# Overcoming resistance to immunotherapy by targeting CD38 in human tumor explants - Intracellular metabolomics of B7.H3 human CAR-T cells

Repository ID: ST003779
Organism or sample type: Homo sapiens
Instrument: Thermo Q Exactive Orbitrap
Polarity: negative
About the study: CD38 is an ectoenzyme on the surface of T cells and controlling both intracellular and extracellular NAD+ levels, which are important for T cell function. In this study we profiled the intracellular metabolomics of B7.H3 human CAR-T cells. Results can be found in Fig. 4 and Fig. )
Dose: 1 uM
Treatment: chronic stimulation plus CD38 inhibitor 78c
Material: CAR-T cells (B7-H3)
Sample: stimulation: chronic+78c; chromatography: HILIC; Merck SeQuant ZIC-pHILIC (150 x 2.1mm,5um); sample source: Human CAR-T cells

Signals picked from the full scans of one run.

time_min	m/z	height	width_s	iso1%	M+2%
0.58	212.094	2.5e5	5	-	-
0.58	237.089	2.5e5	5	-	-
0.58	165.078	2.4e5	6	-	-
0.58	213.089	2.4e5	5	-	-
0.58	137.046	2.4e5	12	-	-
0.58	217.073	2.3e5	5	-	-
0.58	310.901	2.3e5	5	-	-
0.58	370.868	2.2e5	5	-	-
0.58	196.062	2.2e5	5	-	-
0.58	229.084	2.2e5	7	-	-
0.58	177.041	2.2e5	5	-	-
0.58	230.104	2.2e5	11	-	-
0.58	211.073	2.1e5	10	-	-
0.58	199.062	2.1e5	5	-	-
0.58	147.031	2.1e5	8	-	-
0.58	203.057	2.0e5	5	-	-
0.58	292.891	2.0e5	5	-	-
0.58	126.030	2.0e5	6	-	-
0.58	169.052	2.0e5	7	-	-
0.58	199.073	2.0e5	5	-	-
0.58	135.031	1.9e5	5	-	-
0.58	223.073	1.9e5	5	-	-
0.58	180.077	1.9e5	13	-	-
0.58	242.104	1.8e5	5	-	-
0.58	244.083	1.8e5	11	-	-
0.58	240.088	1.8e5	6	-	-
0.58	226.073	1.8e5	5	-	-
0.58	156.056	1.8e5	7	-	-
0.58	185.046	1.8e5	11	-	-
0.58	110.024	1.8e5	5	-	-
0.58	153.030	1.8e5	5	-	-
0.58	143.036	1.8e5	5	-	-
0.58	149.083	1.7e5	4	-	-
0.58	149.035	1.7e5	9	-	-
0.58	182.047	1.7e5	5	-	-
0.58	213.078	1.7e5	10	-	-
0.68	148.051	1.5e6	5	-	-
0.68	136.051	1.4e6	5	-	-
0.68	131.036	1.4e6	5	-	-
0.68	122.036	1.4e6	5	-	-
